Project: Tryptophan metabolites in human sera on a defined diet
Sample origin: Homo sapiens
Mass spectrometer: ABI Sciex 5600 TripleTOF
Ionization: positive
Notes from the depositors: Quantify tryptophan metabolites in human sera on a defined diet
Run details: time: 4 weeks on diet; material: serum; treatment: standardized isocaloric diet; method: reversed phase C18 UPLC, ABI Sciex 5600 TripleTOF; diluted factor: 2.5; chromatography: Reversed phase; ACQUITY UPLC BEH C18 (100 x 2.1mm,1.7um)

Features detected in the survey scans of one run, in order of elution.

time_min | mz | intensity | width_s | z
13.19 | 447.326 | 8.2e2 | 16 | 2
13.19 | 414.404 | 6.9e2 | 11 | -
13.23 | 279.280 | 3.0e3 | 25 | -
13.23 | 437.246 | 2.3e3 | 9 | -
13.23 | 325.234 | 1.1e3 | 9 | -
13.23 | 362.307 | 7.3e2 | 18 | -
13.26 | 397.300 | 1.4e4 | 9 | 1
13.26 | 357.303 | 6.3e3 | 9 | -
13.26 | 312.193 | 2.4e3 | 7 | -
13.26 | 339.251 | 1.7e3 | 7 | -
13.26 | 409.387 | 9.5e2 | 9 | -
13.30 | 467.316 | 6.0e3 | 12 | -
13.30 | 471.351 | 3.3e3 | 9 | -
13.34 | 468.361 | 4.6e4 | 9 | -
13.34 | 257.201 | 4.2e4 | 9 | -
13.34 | 278.277 | 1.9e4 | 18 | -
13.34 | 318.275 | 1.1e4 | 23 | 1
13.34 | 279.186 | 7.1e3 | 9 | -
13.34 | 171.117 | 2.6e3 | 14 | -
13.34 | 491.353 | 2.6e3 | 16 | -
13.34 | 261.248 | 2.5e3 | 18 | 1
13.34 | 239.189 | 1.4e3 | 14 | -
13.34 | 125.106 | 9.9e2 | 14 | -
13.34 | 243.236 | 7.9e2 | 23 | 1
13.34 | 296.326 | 7.5e2 | 21 | 1
13.42 | 275.191 | 1.1e3 | 16 | -
13.42 | 475.379 | 1.1e3 | 9 | -
13.42 | 353.269 | 9.3e2 | 9 | -
13.46 | 476.349 | 2.3e3 | 18 | -
13.46 | 432.320 | 1.8e3 | 14 | -
13.46 | 454.335 | 1.7e3 | 14 | -
13.46 | 270.271 | 1.6e3 | 12 | 1
13.46 | 331.299 | 1.3e3 | 14 | -
13.46 | 298.306 | 1.0e3 | 12 | -
13.46 | 277.246 | 8.5e2 | 16 | -
13.46 | 498.368 | 8.2e2 | 12 | -
13.46 | 443.343 | 7.8e2 | 14 | -
13.46 | 451.857 | 7.7e2 | 12 | -
13.46 | 421.328 | 7.2e2 | 7 | 2
13.46 | 429.841 | 7.1e2 | 9 | 2
13.49 | 294.274 | 8.5e3 | 14 | 1
13.49 | 316.259 | 6.6e3 | 14 | 1
13.49 | 334.271 | 3.4e3 | 11 | 1
13.49 | 410.304 | 1.9e3 | 9 | 2
13.49 | 388.287 | 1.4e3 | 11 | 2
13.49 | 56.052 | 1.3e3 | 23 | -
13.49 | 312.286 | 7.4e2 | 32 | -
13.53 | 485.366 | 2.0e4 | 7 | 1
13.53 | 271.234 | 4.2e3 | 9 | -
13.53 | 413.183 | 3.9e3 | 7 | -
13.53 | 358.321 | 3.2e3 | 11 | -
13.53 | 351.201 | 2.7e3 | 7 | 1
13.53 | 307.296 | 2.6e3 | 16 | 1
13.53 | 452.330 | 2.4e3 | 18 | 1
13.53 | 369.214 | 1.7e3 | 7 | 1
13.53 | 366.339 | 7.6e2 | 18 | -
13.57 | 280.292 | 7.8e4 | 9 | 1
13.57 | 494.379 | 4.4e4 | 7 | 1
13.57 | 320.290 | 4.1e4 | 9 | 1
13.57 | 263.264 | 1.4e4 | 9 | 1
13.57 | 245.251 | 4.5e3 | 9 | 1
13.57 | 167.158 | 9.0e2 | 11 | -
13.57 | 229.167 | 7.3e2 | 9 | -
13.61 | 411.318 | 6.7e3 | 7 | -
13.61 | 364.323 | 8.1e2 | 18 | 1
13.61 | 432.359 | 7.4e2 | 9 | -
13.65 | 228.219 | 3.2e3 | 9 | 1
13.65 | 339.251 | 1.0e3 | 9 | -
13.69 | 483.364 | 2.5e3 | 21 | 1
13.69 | 480.881 | 1.1e3 | 9 | 2
13.69 | 472.367 | 1.0e3 | 11 | 2
13.72 | 319.279 | 4.3e3 | 9 | -
13.72 | 461.343 | 2.6e3 | 9 | 2
13.72 | 450.351 | 1.1e3 | 9 | 2
13.72 | 458.865 | 1.1e3 | 9 | 2
13.72 | 200.184 | 8.2e2 | 11 | -
13.76 | 257.253 | 1.9e3 | 14 | -
13.76 | 439.328 | 1.9e3 | 7 | 2
13.80 | 478.347 | 5.6e4 | 9 | 1
13.80 | 499.383 | 1.4e3 | 9 | -
13.84 | 279.677 | 1.7e3 | 9 | -
13.84 | 186.167 | 1.6e3 | 16 | -
13.84 | 169.138 | 7.9e2 | 9 | -
13.88 | 336.287 | 1.2e4 | 11 | 1
13.88 | 429.298 | 1.2e3 | 9 | -
13.88 | 489.394 | 1.1e3 | 9 | -
13.92 | 278.277 | 1.6e3 | 23 | -
13.92 | 395.295 | 1.0e3 | 9 | -
13.92 | 122.106 | 9.7e2 | 16 | -
13.92 | 417.312 | 9.4e2 | 9 | 2
13.95 | 496.395 | 1.3e5 | 7 | 1
13.95 | 454.344 | 3.1e3 | 14 | -
13.95 | 277.245 | 9.3e2 | 14 | -
13.95 | 295.258 | 8.2e2 | 9 | -
13.99 | 296.289 | 4.7e4 | 9 | 1
13.99 | 318.275 | 2.2e4 | 14 | -
13.99 | 279.261 | 3.5e3 | 25 | -
13.99 | 479.377 | 1.4e3 | 18 | 2
13.99 | 267.676 | 8.8e2 | 7 | -
14.03 | 369.392 | 2.1e4 | 113 | 1
14.03 | 451.282 | 6.0e3 | 7 | -
14.03 | 367.286 | 2.9e3 | 11 | -
14.03 | 490.368 | 2.9e3 | 9 | 2
14.03 | 457.358 | 1.3e3 | 9 | 2
14.03 | 487.891 | 1.2e3 | 11 | 2
14.03 | 235.193 | 1.1e3 | 14 | 1
14.07 | 429.296 | 3.3e3 | 7 | 1
14.07 | 468.353 | 2.6e3 | 16 | 2
14.07 | 465.874 | 1.0e3 | 12 | 2
14.15 | 454.344 | 5.9e3 | 11 | 1
14.15 | 499.403 | 4.7e3 | 7 | -
14.15 | 267.676 | 1.1e3 | 7 | 2
14.18 | 496.395 | 1.4e5 | 9 | -
14.18 | 497.397 | 1.2e5 | 7 | -
14.18 | 478.383 | 2.1e3 | 11 | -
14.22 | 282.309 | 1.6e3 | 14 | -
14.22 | 480.363 | 1.5e3 | 7 | 1
14.22 | 424.322 | 1.2e3 | 9 | 2
14.22 | 365.177 | 8.8e2 | 9 | -
14.26 | 465.298 | 6.3e3 | 7 | 1
14.26 | 401.332 | 9.0e2 | 14 | 1
14.26 | 444.316 | 7.5e2 | 7 | -
14.30 | 320.290 | 1.8e4 | 9 | 1
14.30 | 298.306 | 1.4e4 | 11 | 1
14.30 | 280.293 | 1.2e4 | 9 | -
14.30 | 198.204 | 1.3e3 | 14 | -
14.30 | 214.202 | 9.5e2 | 14 | -
14.30 | 350.269 | 8.7e2 | 11 | -
14.30 | 402.304 | 6.9e2 | 9 | 2
14.34 | 335.162 | 8.5e3 | 9 | -
14.34 | 205.106 | 1.7e3 | 12 | -
14.34 | 393.268 | 7.9e2 | 16 | -
14.34 | 494.898 | 6.9e2 | 14 | 2
14.38 | 219.196 | 1.1e3 | 12 | 1
14.38 | 486.384 | 7.8e2 | 14 | 2
14.41 | 284.325 | 5.0e4 | 14 | 1
14.41 | 480.365 | 2.3e4 | 9 | -
14.45 | 298.306 | 1.8e4 | 11 | 1
14.45 | 480.399 | 1.7e4 | 14 | 1
14.45 | 280.293 | 1.4e4 | 14 | 1
14.45 | 263.264 | 2.3e3 | 14 | 1
14.45 | 280.685 | 1.5e3 | 18 | -
14.45 | 438.347 | 1.3e3 | 7 | -
14.45 | 339.337 | 1.1e3 | 11 | -
14.45 | 172.149 | 8.9e2 | 14 | -
14.45 | 245.252 | 7.1e2 | 18 | -
14.49 | 482.415 | 1.9e4 | 7 | -
14.49 | 475.360 | 1.2e3 | 18 | 2
14.53 | 320.291 | 1.1e4 | 11 | -
14.53 | 308.328 | 9.1e3 | 23 | 1
14.53 | 348.326 | 3.9e3 | 9 | 1
14.53 | 463.286 | 2.8e3 | 9 | -
14.53 | 301.173 | 2.7e3 | 9 | 1
14.53 | 287.231 | 1.2e3 | 7 | -
14.53 | 149.037 | 1.1e3 | 9 | -
14.53 | 291.299 | 9.9e2 | 23 | -
14.53 | 283.272 | 9.6e2 | 11 | -
14.53 | 252.258 | 7.1e2 | 16 | -
14.57 | 364.322 | 1.5e3 | 18 | -
14.61 | 257.274 | 1.5e3 | 14 | 1
14.61 | 453.345 | 8.8e2 | 16 | 2
14.61 | 489.338 | 7.0e2 | 16 | -
14.68 | 60.048 | 1.7e3 | 287 | -
14.68 | 228.219 | 8.4e2 | 16 | -
14.72 | 214.202 | 3.2e3 | 9 | -
14.72 | 449.341 | 1.2e3 | 21 | -
14.72 | 464.367 | 1.1e3 | 12 | -
14.72 | 197.173 | 7.8e2 | 9 | -
14.72 | 350.268 | 7.6e2 | 12 | -
14.72 | 195.157 | 7.2e2 | 9 | -
14.72 | 431.329 | 6.9e2 | 14 | 2
14.76 | 200.184 | 1.8e3 | 9 | -
14.80 | 479.317 | 5.6e3 | 7 | 1
14.80 | 457.332 | 3.1e3 | 7 | 1
14.80 | 425.337 | 1.4e3 | 21 | -
14.80 | 465.336 | 1.3e3 | 23 | 1
14.87 | 228.255 | 1.2e4 | 7 | -
14.87 | 324.325 | 4.2e3 | 18 | 1
14.87 | 346.310 | 3.1e3 | 11 | 1
14.91 | 214.202 | 1.9e4 | 9 | -
14.91 | 230.199 | 8.7e3 | 9 | -
14.91 | 212.186 | 5.5e3 | 11 | -
14.91 | 197.173 | 4.8e3 | 11 | -
14.91 | 207.180 | 4.2e3 | 11 | -
14.91 | 236.186 | 3.8e3 | 14 | -
14.91 | 252.183 | 2.4e3 | 11 | -
14.91 | 179.160 | 2.3e3 | 14 | -
14.91 | 149.146 | 1.5e3 | 9 | -
14.91 | 161.147 | 1.2e3 | 14 | -
14.91 | 159.132 | 7.3e2 | 11 | -
14.95 | 451.215 | 1.2e3 | 9 | -
14.99 | 352.285 | 2.0e4 | 9 | 1
14.99 | 172.150 | 6.7e3 | 7 | -
14.99 | 170.134 | 6.6e3 | 7 | -
14.99 | 155.121 | 5.1e3 | 7 | -
14.99 | 153.105 | 4.7e3 | 7 | -
14.99 | 200.184 | 3.8e3 | 7 | -
14.99 | 194.134 | 3.8e3 | 7 | -
14.99 | 109.110 | 3.1e3 | 9 | -
14.99 | 135.092 | 3.0e3 | 7 | -
